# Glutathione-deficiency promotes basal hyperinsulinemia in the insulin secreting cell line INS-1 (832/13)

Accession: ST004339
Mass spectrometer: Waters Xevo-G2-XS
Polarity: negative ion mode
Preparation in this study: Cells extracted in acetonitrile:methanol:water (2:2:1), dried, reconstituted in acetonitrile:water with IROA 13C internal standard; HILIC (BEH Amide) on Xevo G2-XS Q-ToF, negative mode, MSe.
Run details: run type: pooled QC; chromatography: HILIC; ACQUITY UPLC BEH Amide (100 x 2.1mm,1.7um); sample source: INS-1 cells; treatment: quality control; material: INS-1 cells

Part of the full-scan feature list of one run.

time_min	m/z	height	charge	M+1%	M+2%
5.78	404.103	1.9e4	1	13	5
5.78	506.152	1.1e4	1	22	-
5.79	253.087	2.7e4	-	-	-
5.79	102.054	1.0e4	-	-	-
5.79	209.060	1.0e4	1	20	8
5.79	164.037	8.7e3	-	-	-
5.79	278.042	8.0e3	-	-	-
5.79	173.081	7.5e3	-	-	-
5.79	551.272	5.5e3	1	29	-
5.80	290.088	4.0e4	1	11	-
5.80	172.956	2.4e4	1	9	9
5.80	248.970	8.3e3	-	-	-
5.80	165.018	7.5e3	-	-	-
5.80	398.120	5.7e3	1	25	-
5.80	154.946	1.4e4	-	-	-
5.80	322.069	9.2e3	-	-	-
5.80	355.117	8.6e3	-	-	-
5.80	196.993	8.1e3	1	15	13
5.80	232.922	8.0e3	1	13	-
5.81	150.041	5.5e3	-	-	-
5.81	487.175	2.1e4	1	18	-
5.81	332.088	1.7e4	-	-	-
5.81	361.117	1.6e4	1	13	-
5.81	454.112	1.4e4	-	-	-
5.81	528.203	8.7e3	-	-	-
5.82	230.037	6.6e4	1	6	-
5.82	406.144	7.4e3	-	-	-
5.83	167.043	1.6e4	-	-	-
5.83	292.059	1.1e4	1	10	8
5.83	296.085	6.3e3	-	-	-
5.84	313.436	5.3e4	1	4	-
5.84	405.141	5.0e4	-	-	-
5.84	227.066	5.0e4	1	9	2
5.84	395.114	9.5e3	1	17	-
5.84	287.125	6.0e3	-	-	-
5.84	145.285	7.0e4	-	-	-
5.84	481.165	5.5e4	1	15	4
5.84	314.290	2.6e4	-	-	-
5.84	145.859	2.5e4	-	-	-
5.84	649.215	1.3e4	1	24	-
5.84	118.040	1.0e4	-	-	-
5.84	162.029	9.9e3	-	-	-
5.84	985.319	7.2e3	1	38	14
5.84	359.123	7.1e3	-	-	-
5.84	270.221	6.0e3	-	-	-
5.85	288.091	2.1e4	-	-	-
5.85	817.265	1.4e4	1	28	9
5.85	329.088	1.0e4	1	17	14
5.85	101.071	9.9e3	-	-	-
5.85	221.092	7.6e3	-	-	-
5.85	266.084	2.3e4	-	-	-
5.85	239.087	8.9e3	-	-	-
5.86	288.087	1.8e4	-	-	-
5.87	508.195	5.8e3	1	35	-
5.88	1199.066	1.0e4	2	133	-
5.88	217.064	1.4e4	-	-	-
5.89	270.164	7.9e3	-	-	-
5.89	272.086	6.8e4	-	-	-
5.89	104.034	5.8e4	1	3	1
5.89	186.037	6.6e3	-	-	-
5.90	231.060	1.2e4	-	-	-
5.92	299.096	9.2e4	1	8	2
5.92	303.111	1.7e4	1	12	-
5.92	131.045	1.2e4	-	-	-
5.92	450.117	7.3e3	-	-	-
5.92	113.035	5.9e3	-	-	-
5.94	322.111	8.6e4	1	11	-
5.94	248.973	8.3e3	-	-	-
5.94	172.957	8.2e3	1	13	-
5.95	286.103	1.2e4	-	-	-
5.95	359.123	7.9e3	1	26	-
5.95	358.123	6.4e4	1	14	3
5.95	255.061	7.3e3	-	-	-
5.96	448.153	4.6e4	1	28	-
5.96	201.026	5.9e3	-	-	-
5.97	101.024	1.9e4	1	5	-
5.97	331.110	6.4e3	-	-	-
5.98	308.099	6.4e4	1	12	3
5.98	365.082	9.8e3	-	-	-
5.98	309.100	7.4e3	1	30	-
5.98	335.107	5.8e3	-	-	-
5.98	190.071	6.6e4	1	8	-
5.98	281.106	2.3e4	-	-	-
5.98	228.063	1.3e4	-	-	-
5.98	275.049	1.0e4	-	-	-
5.98	238.094	8.5e3	-	-	-
5.98	583.196	6.1e3	1	28	-
5.99	118.049	4.3e4	1	5	-
5.99	334.113	3.2e4	-	-	-
5.99	445.602	2.6e4	2	33	-
5.99	403.133	1.7e4	-	-	-
5.99	379.124	1.6e4	1	19	-
5.99	469.155	1.5e4	1	18	-
5.99	166.062	1.5e4	-	-	-
5.99	248.066	1.3e4	-	-	-
5.99	107.048	1.1e4	-	-	-
5.99	355.113	1.1e4	-	-	-
5.99	251.039	9.0e3	-	-	-
5.99	232.082	8.7e3	1	14	-
5.99	188.044	7.1e3	-	-	-
